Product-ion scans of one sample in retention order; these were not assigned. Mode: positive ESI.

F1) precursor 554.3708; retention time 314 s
VERY STRONG [> 50 %]: 554.368. STRONG [20–50 %]: 178.013. MEDIUM [5–20 %]: 236.148 473.327 474.330 475.338 516.275 517.279 534.288. WEAK [≤ 5 %]: 536.348.

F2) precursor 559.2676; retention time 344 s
VERY STRONG [> 50 %]: 559.267. MEDIUM [5–20 %]: 142.939. WEAK [≤ 5 %]: 556.264 557.247.

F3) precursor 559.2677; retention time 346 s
VERY STRONG [> 50 %]: 559.268. MEDIUM [5–20 %]: 142.938. WEAK [≤ 5 %]: 144.935 160.950 556.272.

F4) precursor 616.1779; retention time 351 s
VERY STRONG [> 50 %]: 616.177. STRONG [20–50 %]: 557.168. MEDIUM [5–20 %]: 221.153 475.995 540.005 558.017 558.163 559.276 560.271 614.180.

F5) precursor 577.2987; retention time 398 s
VERY STRONG [> 50 %]: 577.298. MEDIUM [5–20 %]: 401.265. WEAK [≤ 5 %]: 133.103 199.021 221.156 351.247 402.266 443.278 444.276 531.290.

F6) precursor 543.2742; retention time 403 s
VERY STRONG [> 50 %]: 543.273. MEDIUM [5–20 %]: 142.939. WEAK [≤ 5 %]: 97.066 299.257.

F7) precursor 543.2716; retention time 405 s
VERY STRONG [> 50 %]: 543.271. MEDIUM [5–20 %]: 142.938. WEAK [≤ 5 %]: 340.320.

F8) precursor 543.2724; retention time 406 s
VERY STRONG [> 50 %]: 543.274. STRONG [20–50 %]: 142.939. WEAK [≤ 5 %]: 144.941 340.325.

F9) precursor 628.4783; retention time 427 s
VERY STRONG [> 50 %]: 628.482. WEAK [≤ 5 %]: 446.349.

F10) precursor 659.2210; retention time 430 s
VERY STRONG [> 50 %]: 601.262. STRONG [20–50 %]: 602.268. MEDIUM [5–20 %]: 543.273 603.259. WEAK [≤ 5 %]: 184.221.

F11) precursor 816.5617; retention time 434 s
VERY STRONG [> 50 %]: 184.073 816.561. MEDIUM [5–20 %]: 185.078. WEAK [≤ 5 %]: 798.559.

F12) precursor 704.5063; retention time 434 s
VERY STRONG [> 50 %]: 704.508. WEAK [≤ 5 %]: 184.072 418.275 701.401.

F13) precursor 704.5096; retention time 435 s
VERY STRONG [> 50 %]: 704.511. WEAK [≤ 5 %]: 97.068 184.072 400.276 418.284 522.380.

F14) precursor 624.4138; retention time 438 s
VERY STRONG [> 50 %]: 622.028. MEDIUM [5–20 %]: 477.990 540.006. WEAK [≤ 5 %]: 558.016.

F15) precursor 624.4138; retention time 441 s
VERY STRONG [> 50 %]: 622.029. MEDIUM [5–20 %]: 540.006. WEAK [≤ 5 %]: 558.016.

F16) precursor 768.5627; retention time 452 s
VERY STRONG [> 50 %]: 768.562. WEAK [≤ 5 %]: 184.071 750.549 751.560.

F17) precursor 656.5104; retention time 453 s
VERY STRONG [> 50 %]: 656.510. WEAK [≤ 5 %]: 149.097 169.102 223.097 317.205 418.280 474.377 567.325 653.186.

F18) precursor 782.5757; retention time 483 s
VERY STRONG [> 50 %]: 184.073 782.579. MEDIUM [5–20 %]: 750.553 751.557.

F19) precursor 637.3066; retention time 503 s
VERY STRONG [> 50 %]: 581.242. STRONG [20–50 %]: 393.082 525.180 582.247 637.305. MEDIUM [5–20 %]: 109.102 147.080 147.118 337.022 526.178.

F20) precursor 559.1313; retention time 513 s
VERY STRONG [> 50 %]: 559.130. MEDIUM [5–20 %]: 184.887.

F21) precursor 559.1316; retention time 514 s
VERY STRONG [> 50 %]: 559.130. MEDIUM [5–20 %]: 184.891 346.783.

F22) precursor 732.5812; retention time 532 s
VERY STRONG [> 50 %]: 732.576. STRONG [20–50 %]: 184.073. WEAK [≤ 5 %]: 184.886 447.345 522.382.

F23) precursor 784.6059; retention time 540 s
VERY STRONG [> 50 %]: 184.074 784.608. MEDIUM [5–20 %]: 782.590. WEAK [≤ 5 %]: 185.074.

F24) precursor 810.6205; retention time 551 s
VERY STRONG [> 50 %]: 184.073. STRONG [20–50 %]: 808.608 810.624. WEAK [≤ 5 %]: 185.077.

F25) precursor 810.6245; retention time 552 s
VERY STRONG [> 50 %]: 184.073. STRONG [20–50 %]: 808.609 810.623.

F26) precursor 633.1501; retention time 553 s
VERY STRONG [> 50 %]: 633.148. MEDIUM [5–20 %]: 223.063. WEAK [≤ 5 %]: 127.042 184.887 285.013 347.094 365.105.

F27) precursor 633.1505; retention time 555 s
VERY STRONG [> 50 %]: 633.151. MEDIUM [5–20 %]: 145.049 357.069. WEAK [≤ 5 %]: 162.905.

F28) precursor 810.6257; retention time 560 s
VERY STRONG [> 50 %]: 184.073. STRONG [20–50 %]: 810.622. MEDIUM [5–20 %]: 808.608. WEAK [≤ 5 %]: 185.077.

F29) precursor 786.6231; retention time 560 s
VERY STRONG [> 50 %]: 184.073 786.625. STRONG [20–50 %]: 784.611. MEDIUM [5–20 %]: 680.531. WEAK [≤ 5 %]: 185.076 284.809.

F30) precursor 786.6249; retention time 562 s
VERY STRONG [> 50 %]: 786.624. STRONG [20–50 %]: 184.073 784.608. MEDIUM [5–20 %]: 185.076. WEAK [≤ 5 %]: 284.814 680.531.

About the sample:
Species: Kyphosus hawaiiensis
MS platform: maXis
Preparation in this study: Gut section extracts analysed by untargeted LC-MS/MS on a maXis qTOF instrument; extraction blanks included.
Sample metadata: setting: farmed; treatment: Sargassum diet; material: stomach
Project: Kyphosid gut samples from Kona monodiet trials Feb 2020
